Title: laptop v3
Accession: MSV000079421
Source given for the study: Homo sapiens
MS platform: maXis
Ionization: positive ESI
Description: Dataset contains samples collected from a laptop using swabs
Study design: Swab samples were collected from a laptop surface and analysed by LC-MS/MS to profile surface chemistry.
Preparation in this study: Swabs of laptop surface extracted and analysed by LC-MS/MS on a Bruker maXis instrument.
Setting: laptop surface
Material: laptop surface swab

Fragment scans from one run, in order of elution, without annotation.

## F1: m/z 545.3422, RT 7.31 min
mz,intensity
215.072,14
233.075,77
289.103,13
290.104,12
301.209,11
313.279,9
476.460,10
543.368,18
543.404,12
545.342,100

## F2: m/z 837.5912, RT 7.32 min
mz,intensity
184.074,10
227.131,9
340.396,7
367.201,9
524.358,8
536.402,7
755.518,7
833.574,8
835.538,17
837.587,100

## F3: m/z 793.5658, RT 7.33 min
mz,intensity
95.084,5
109.082,4
159.074,4
184.073,9
357.230,4
365.136,4
777.538,4
791.458,5
791.543,8
793.564,100

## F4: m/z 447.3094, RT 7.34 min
mz,intensity
115.058,81
123.045,62
147.123,70
173.125,68
187.115,74
196.118,64
354.428,66
359.409,74
409.355,100
445.351,63

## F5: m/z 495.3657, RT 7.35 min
mz,intensity
58.947,5
91.054,5
151.076,6
178.103,5
183.173,5
297.296,5
313.269,11
377.316,5
493.346,7
495.365,100

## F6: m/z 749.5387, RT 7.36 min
mz,intensity
247.139,3
305.144,3
417.214,2
616.438,2
647.466,2
689.488,2
691.478,2
745.508,3
747.505,5
749.539,100

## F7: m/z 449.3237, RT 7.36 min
mz,intensity
145.104,6
166.076,5
172.041,5
173.162,5
186.107,6
201.166,5
227.106,5
255.890,5
404.343,5
449.323,100

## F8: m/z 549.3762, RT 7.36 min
mz,intensity
131.087,7
171.098,7
184.073,7
211.098,7
215.088,8
231.114,7
339.291,10
379.276,7
547.364,31
549.373,100

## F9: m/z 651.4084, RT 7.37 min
mz,intensity
211.093,57
226.946,21
395.190,22
443.360,30
463.303,28
494.348,21
535.362,22
648.434,28
649.435,70
651.411,100

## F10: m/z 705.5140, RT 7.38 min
mz,intensity
131.085,2
186.056,2
233.079,2
365.136,2
449.309,2
571.358,2
702.445,2
703.452,4
703.509,2
705.513,100

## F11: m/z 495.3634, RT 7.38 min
mz,intensity
101.068,83
133.002,71
145.105,71
149.095,90
151.069,97
159.121,84
193.131,100
209.098,91
448.403,72
488.024,88

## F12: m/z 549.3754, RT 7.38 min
mz,intensity
98.072,6
154.965,7
177.123,6
204.118,6
209.083,6
233.115,11
340.304,7
409.272,7
547.366,38
549.380,100
